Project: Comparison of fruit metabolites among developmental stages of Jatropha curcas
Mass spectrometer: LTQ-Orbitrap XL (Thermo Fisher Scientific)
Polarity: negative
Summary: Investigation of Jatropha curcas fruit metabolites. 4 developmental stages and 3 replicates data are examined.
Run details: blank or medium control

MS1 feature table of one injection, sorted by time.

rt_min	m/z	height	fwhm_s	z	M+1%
39.08	505.373	3.0e4	11	-	-
39.08	676.117	2.8e4	18	-	-
39.11	1081.657	3.1e4	14	-	-
39.11	188.736	2.9e4	48	-	-
39.13	339.129	7.0e4	138	-	-
39.13	577.557	5.3e4	16	-	-
39.13	194.988	5.2e4	14	-	-
39.13	483.271	5.0e4	51	-	-
39.13	577.518	5.0e4	14	-	-
39.13	758.367	3.9e4	11	-	-
39.13	423.260	3.8e4	11	-	-
39.16	397.235	5.3e4	48	-	-
39.16	577.232	4.9e4	25	-	-
39.16	460.912	4.1e4	19	-	-
39.16	739.526	3.6e4	48	-	-
39.16	577.136	3.4e4	16	3	138
39.22	277.144	4.3e4	69	-	-
39.22	415.109	4.3e4	60	-	-
39.22	1053.288	4.0e4	16	-	-
39.22	1137.655	3.4e4	41	-	-
39.25	350.108	6.9e4	88	-	-
39.25	568.106	5.6e4	9	-	-
39.25	461.114	5.2e4	85	-	-
39.28	390.275	5.3e4	27	-	-
39.28	631.227	3.9e4	28	-	-
39.31	392.120	4.9e4	35	-	-
39.31	371.225	3.4e4	18	-	-
39.34	550.259	5.2e4	30	-	-
39.34	417.092	4.5e4	64	-	-
39.37	700.209	5.2e4	46	-	-
39.37	419.138	3.6e4	16	-	-
39.37	197.912	3.5e4	39	-	-
39.40	1100.681	6.9e4	27	-	-
39.40	295.122	5.2e4	12	-	-
39.40	968.439	3.3e4	23	-	-
39.43	728.271	5.4e4	198	-	-
39.43	396.103	3.4e4	14	-	-
39.43	387.257	3.1e4	14	-	-
39.43	715.221	3.1e4	25	-	-
39.46	578.113	5.0e4	21	-	-
39.46	462.909	4.7e4	18	-	-
39.46	624.278	4.4e4	27	-	-
39.46	467.231	4.4e4	53	-	-
39.46	709.479	4.0e4	30	-	-
39.46	230.985	3.4e4	14	-	-
39.49	576.114	5.8e4	28	-	-
39.49	407.250	4.8e4	41	-	-
39.49	878.333	4.0e4	90	-	-
39.49	695.394	3.9e4	19	-	-
39.52	577.307	5.9e4	35	-	-
39.52	867.291	5.8e4	69	1	43
39.52	1162.674	4.6e4	23	-	-
39.52	229.180	4.0e4	19	-	-
39.52	377.272	3.7e4	37	-	-
39.52	304.101	2.9e4	14	-	-
39.55	723.552	5.2e4	48	-	-
39.55	570.102	3.7e4	18	-	-
39.55	435.241	3.5e4	35	-	-
39.55	761.595	3.0e4	32	-	-
39.58	577.416	4.0e4	18	-	-
39.61	577.461	4.1e4	14	-	-
39.61	715.517	3.7e4	30	-	-
39.61	577.396	3.2e4	19	-	-
39.61	188.681	3.1e4	92	-	-
39.64	964.504	5.0e4	25	-	-
39.64	577.405	4.4e4	19	-	-
39.64	804.504	3.9e4	28	-	-
39.64	494.122	3.9e4	30	-	-
39.64	444.245	3.9e4	65	-	-
39.67	577.339	6.7e4	25	-	-
39.67	550.259	4.0e4	28	-	-
39.67	230.986	3.9e4	83	-	-
39.67	351.100	3.8e4	32	-	-
39.69	577.488	4.5e4	12	-	-
39.69	544.278	3.8e4	11	-	-
39.72	577.383	6.1e4	27	-	-
39.72	323.171	4.7e4	111	-	-
39.72	521.256	4.3e4	32	-	-
39.72	591.055	3.7e4	16	-	-
39.72	968.437	3.5e4	9	-	-
39.75	124.980	3.9e4	19	-	-
39.75	830.391	3.8e4	14	-	-
39.84	331.230	3.8e4	23	-	-
39.84	377.272	3.7e4	21	-	-
39.84	804.504	3.7e4	12	-	-
39.87	480.969	5.2e4	92	-	-
39.90	419.246	6.5e4	23	-	-
39.90	577.660	5.1e4	11	-	-
39.90	130.992	3.9e4	12	-	-
39.93	467.249	4.5e4	14	-	-
39.93	580.233	3.8e4	34	-	-
39.93	315.253	3.4e4	30	-	-
39.96	180.989	3.6e4	14	-	-
39.96	795.837	2.9e4	11	-	-
39.99	700.209	3.9e4	28	-	-
39.99	441.279	3.5e4	34	-	-
39.99	267.143	3.2e4	14	-	-
40.02	462.909	4.0e4	18	-	-
40.02	396.103	3.1e4	14	-	-
40.05	494.968	5.7e4	30	-	-
40.05	577.458	4.7e4	16	-	-
40.05	752.415	4.7e4	39	-	-
40.08	188.703	5.5e4	613	-	-
40.08	146.938	3.3e4	23	-	-
40.11	577.470	4.7e4	12	-	-
40.11	397.235	4.5e4	57	-	-
40.11	521.257	3.7e4	30	-	-
40.14	709.374	6.0e4	30	-	-
40.14	649.364	5.2e4	49	-	-
40.14	423.251	5.0e4	65	-	-
40.14	577.347	4.6e4	18	-	-
40.14	943.311	4.1e4	37	-	-
40.17	451.290	6.0e4	258	-	-
40.17	430.972	3.8e4	49	-	-
40.17	406.262	3.4e4	14	-	-
40.20	577.196	3.3e4	11	-	-
40.22	351.101	5.0e4	51	-	-
40.22	631.226	4.1e4	18	-	-
40.22	676.117	4.1e4	25	-	-
40.22	577.172	4.0e4	12	-	-
40.25	467.249	4.5e4	34	-	-
40.25	519.335	4.3e4	41	-	-
40.28	829.318	4.9e4	72	-	-
40.28	761.595	4.2e4	18	-	-
40.28	280.982	3.3e4	21	-	-
40.28	208.057	2.9e4	18	-	-
40.28	802.560	2.9e4	11	-	-
40.31	830.391	5.3e4	19	-	-
40.31	577.379	3.6e4	19	-	-
40.31	970.435	3.0e4	19	-	-
40.31	467.231	2.9e4	11	-	-
40.34	579.211	5.5e4	81	-	-
40.34	444.245	4.9e4	30	-	-
40.34	313.238	4.6e4	21	-	-
40.34	707.359	3.4e4	11	-	-
40.34	552.257	3.4e4	51	-	-
40.34	520.215	3.2e4	19	-	-
40.37	420.241	7.1e4	58	-	-
40.40	483.272	6.1e4	44	-	-
40.40	700.209	4.8e4	39	-	-
40.40	271.227	3.8e4	16	-	-
40.40	197.914	3.0e4	32	-	-
40.43	758.368	5.2e4	34	-	-
40.43	450.315	3.8e4	32	-	-
40.43	600.340	3.6e4	7	-	-
40.43	304.101	2.9e4	23	-	-
40.43	519.256	2.9e4	9	-	-
40.46	577.482	3.6e4	7	-	-
40.46	441.279	3.2e4	14	-	-
40.49	577.416	4.6e4	23	-	-
40.49	577.305	4.0e4	30	-	-
40.49	577.445	3.9e4	12	-	-
40.49	180.989	3.7e4	11	-	-
40.49	577.467	3.3e4	14	-	-
40.52	1136.659	6.8e4	62	-	-
40.52	747.507	5.9e4	72	-	-
40.52	804.504	4.2e4	39	-	-
40.55	565.232	5.3e4	64	-	-
40.55	1041.606	4.9e4	32	-	-
40.55	496.984	4.8e4	9	-	-
40.55	194.988	4.3e4	19	-	-
40.55	220.967	3.2e4	28	-	-
40.58	417.092	3.7e4	103	-	-
40.58	220.965	3.4e4	53	-	-
40.61	411.097	5.2e4	92	-	-
40.61	1137.655	3.8e4	37	-	-
40.61	197.909	3.1e4	30	-	-
40.61	409.261	3.1e4	30	-	-
40.64	568.105	5.2e4	129	-	-
40.67	350.109	6.8e4	72	-	-
40.67	348.109	3.8e4	28	-	-
40.67	311.222	3.6e4	19	-	-
40.67	759.310	3.6e4	14	-	-
40.70	218.965	4.3e4	35	-	-
40.70	505.373	3.6e4	88	-	-
40.73	188.707	5.2e4	716	-	-
40.73	542.989	4.6e4	14	-	-
40.73	943.312	4.2e4	23	-	-
40.73	794.475	3.5e4	46	-	-
40.73	456.271	3.5e4	30	-	-
40.73	327.842	2.9e4	12	-	-
40.75	892.313	5.4e4	48	-	-
40.75	313.238	4.5e4	14	-	-
40.78	752.414	4.7e4	19	-	-
40.78	395.219	3.9e4	14	-	-
40.81	383.256	3.8e4	27	-	-
40.81	408.262	3.0e4	16	-	-
40.81	759.372	3.0e4	12	-	-
40.84	188.720	5.1e4	331	-	-
40.84	577.099	4.3e4	16	-	-
40.84	466.301	3.2e4	12	-	-
40.87	738.506	5.9e4	57	-	-
40.87	830.392	5.1e4	27	-	-
40.87	267.143	4.0e4	76	-	-
40.90	577.230	5.2e4	18	-	-
40.90	577.187	4.2e4	11	-	-
40.90	991.684	4.0e4	23	-	-
40.90	471.264	3.4e4	37	-	-
40.93	124.980	5.5e4	18	-	-
40.93	462.909	4.7e4	39	-	-
